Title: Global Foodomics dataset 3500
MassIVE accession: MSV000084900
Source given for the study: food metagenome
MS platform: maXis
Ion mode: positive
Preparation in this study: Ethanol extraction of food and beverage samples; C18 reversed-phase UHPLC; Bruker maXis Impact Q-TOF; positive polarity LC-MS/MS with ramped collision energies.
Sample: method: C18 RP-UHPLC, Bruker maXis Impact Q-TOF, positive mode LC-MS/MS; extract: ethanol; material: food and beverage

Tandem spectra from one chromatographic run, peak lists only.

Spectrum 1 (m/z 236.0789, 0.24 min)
"236.0804","214"
"177.0641","521"
"162.0401","999"
"149.0110","791"
"104.1069","537"

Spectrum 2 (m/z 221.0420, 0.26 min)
"134.0248","105"
"105.1093","48"
"104.1068","999"
"88.0213","106"
"60.0810","33"

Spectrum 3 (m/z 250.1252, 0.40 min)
"222.0765","43"
"168.0642","70"
"144.0643","395"
"139.0565","73"
"138.0541","999"
"132.0983","40"
"126.0542","264"
"121.0748","82"
"109.0258","55"
"104.0512","45"
"98.0591","48"
"97.0270","43"
"96.0445","168"
"84.0445","83"

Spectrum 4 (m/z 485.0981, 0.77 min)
"410.0659","111"
"340.0367","51"
"339.0461","148"
"338.0442","999"
"319.0423","96"
"292.0381","261"
"253.0238","67"
"236.0024","92"
"235.0161","497"
"209.9836","67"
"199.0710","91"
"181.9901","57"
"130.0493","50"
"110.0553","57"

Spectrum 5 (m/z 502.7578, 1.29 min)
"502.7601","173"
"458.2438","84"
"446.2273","98"
"385.1891","68"
"357.1984","198"
"260.1425","95"
"229.1027","130"
"216.1358","241"
"203.1018","505"
"201.1047","220"
"199.1068","67"
"153.1003","118"
"130.1048","66"
"129.1015","999"

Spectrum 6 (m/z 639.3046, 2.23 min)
"639.3056","727"
"477.2022","132"
"476.1999","507"
"458.2423","164"
"446.2271","235"
"428.2104","131"
"384.1858","160"
"357.1926","140"
"327.1630","110"
"274.1053","116"
"229.1022","132"
"216.1336","396"
"201.1061","146"
"129.1016","999"

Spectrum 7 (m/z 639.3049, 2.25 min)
"639.3058","529"
"604.2946","109"
"476.1993","432"
"446.2250","272"
"428.2129","134"
"384.1857","132"
"371.1565","134"
"357.1958","219"
"309.1556","114"
"300.1180","192"
"260.1421","109"
"216.1343","354"
"201.1066","154"
"129.1017","999"

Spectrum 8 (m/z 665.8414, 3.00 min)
"665.8408","233"
"623.0326","108"
"622.0292","999"
"621.9373","32"
"540.0107","64"
"501.2740","48"
"458.2464","34"
"357.1893","31"
"199.1091","61"
"171.1128","38"
"129.1024","90"
"104.0505","34"

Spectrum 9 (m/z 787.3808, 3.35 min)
"680.3218","211"
"627.3003","260"
"609.2845","212"
"587.3018","385"
"526.2489","493"
"498.2546","236"
"480.2420","179"
"427.1819","788"
"409.2071","397"
"326.1698","556"
"298.1749","211"
"298.1398","391"
"227.1021","999"
"199.1071","187"

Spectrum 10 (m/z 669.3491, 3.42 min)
"623.0271","172"
"622.0290","999"
"540.0054","60"
"413.2001","41"
"298.1406","121"
"227.1000","155"
"201.1254","54"
"187.1088","93"
"129.1031","42"
"116.0694","119"

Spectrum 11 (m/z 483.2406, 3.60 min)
"483.2446","369"
"481.2606","999"
"465.2369","42"
"439.2130","130"
"395.1917","48"
"130.0622","30"
"129.1003","54"

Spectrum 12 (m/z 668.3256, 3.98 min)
"623.0329","103"
"622.0289","999"
"616.3282","36"
"502.3024","31"
"501.3023","47"
"339.2429","42"
"291.1566","52"
"249.1058","33"
"205.0971","58"
"183.1504","34"
"177.1013","115"
"129.1000","64"
"120.0806","69"

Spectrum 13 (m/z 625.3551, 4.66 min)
"623.0313","246"
"622.0292","999"
"558.0171","40"
"540.0059","104"
"477.9901","53"
"455.9890","32"

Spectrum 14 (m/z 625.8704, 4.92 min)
"624.0350","201"
"623.0305","999"
"622.0275","462"
"541.0110","94"
"540.0068","51"
"478.9897","35"

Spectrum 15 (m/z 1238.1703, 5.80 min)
"1221.6505","315"
"1171.6865","395"
"944.5529","360"
"851.4734","294"
"850.4708","462"
"843.5048","386"
"752.4068","257"
"751.3982","665"
"694.3779","238"
"567.3219","249"
"566.3182","823"
"454.2405","268"
"453.2343","999"
"425.2376","651"

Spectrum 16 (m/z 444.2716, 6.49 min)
"185.0766","55"
"184.0722","999"
"127.0320","60"
"125.0015","62"

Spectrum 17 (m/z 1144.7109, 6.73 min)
"909.5750","194"
"908.5704","404"
"813.4971","234"
"795.4872","276"
"727.4669","273"
"726.4655","605"
"614.3851","208"
"613.3814","635"
"596.3730","343"
"595.3699","999"
"532.3343","223"
"514.3145","286"
"496.3029","347"
"284.2212","206"

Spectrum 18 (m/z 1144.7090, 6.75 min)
"909.5718","198"
"908.5693","380"
"813.4949","206"
"795.4875","292"
"727.4661","233"
"726.4634","574"
"614.3873","191"
"613.3801","559"
"596.3763","350"
"595.3704","999"
"532.3332","206"
"514.3121","299"
"496.3008","325"
"413.2635","198"

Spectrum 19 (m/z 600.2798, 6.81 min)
"558.2881","43"
"543.3267","97"
"542.3243","524"
"513.1516","36"
"485.2536","74"
"484.2511","203"
"483.2481","999"
"337.2703","62"
"146.9790","105"
"104.1066","273"

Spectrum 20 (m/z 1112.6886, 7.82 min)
"1112.6826","999"
"1095.6790","240"
"1094.6719","460"
"830.4656","274"
"829.4623","401"
"701.4248","209"
"700.4224","528"
"596.3754","285"
"595.3694","750"
"518.3214","271"
"497.3067","185"
"496.3012","533"
"284.2231","449"
"256.2255","290"

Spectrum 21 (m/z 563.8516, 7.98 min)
"496.3025","229"
"312.1540","305"
"296.1992","123"
"284.2226","477"
"284.1589","129"
"266.1503","171"
"257.2284","150"
"256.2260","999"
"219.1334","244"
"213.0872","399"
"201.1234","246"
"195.0765","150"
"173.1270","390"
"86.0957","796"

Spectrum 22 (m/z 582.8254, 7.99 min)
"582.8246","999"
"574.3234","74"
"573.8237","64"
"527.2861","56"
"526.7830","227"
"526.2827","339"
"517.2828","134"
"482.7717","77"
"460.2683","51"
"459.7639","89"
"377.1965","58"
"376.6957","104"
"256.2258","82"
"86.0953","102"

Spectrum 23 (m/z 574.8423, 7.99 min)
"574.8349","51"
"554.3176","75"
"441.2396","138"
"312.1561","51"
"284.2216","292"
"257.2310","145"
"256.2260","999"
"238.2152","118"
"219.1345","88"
"213.0842","77"
"183.1120","55"
"173.1285","181"
"153.1267","57"
"86.0963","599"

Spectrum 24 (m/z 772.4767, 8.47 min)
"726.4434","95"
"632.4613","484"
"631.4576","953"
"587.4207","144"
"586.4193","385"
"585.4163","999"
"481.2926","110"
"323.1846","122"
"267.1599","408"
"250.1543","254"
"249.1480","847"
"221.1542","201"
"213.1263","85"
"137.0574","128"

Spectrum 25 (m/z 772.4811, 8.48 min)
"726.4385","96"
"633.4620","90"
"632.4617","402"
"631.4557","647"
"587.4161","78"
"586.4202","398"
"585.4149","616"
"481.3013","72"
"268.1643","83"
"267.1582","528"
"250.1478","147"
"249.1479","999"
"221.1531","156"
"137.0586","180"

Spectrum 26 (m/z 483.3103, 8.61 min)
"483.3095","999"
"358.2526","82"
"357.2411","305"

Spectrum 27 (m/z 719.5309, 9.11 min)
"719.5284","999"
"598.4921","31"
"597.4780","33"
"577.5114","35"
"575.5093","71"

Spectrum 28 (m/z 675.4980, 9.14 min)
"675.5042","999"

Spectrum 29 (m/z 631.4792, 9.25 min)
"631.4762","999"

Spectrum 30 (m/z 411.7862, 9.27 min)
"321.2408","36"
"303.2329","119"
"185.1334","38"
"185.0739","62"
"184.0728","999"
"179.1437","111"
"177.1267","35"
"145.0981","33"
"135.1147","37"
"124.9984","163"
"86.0973","87"
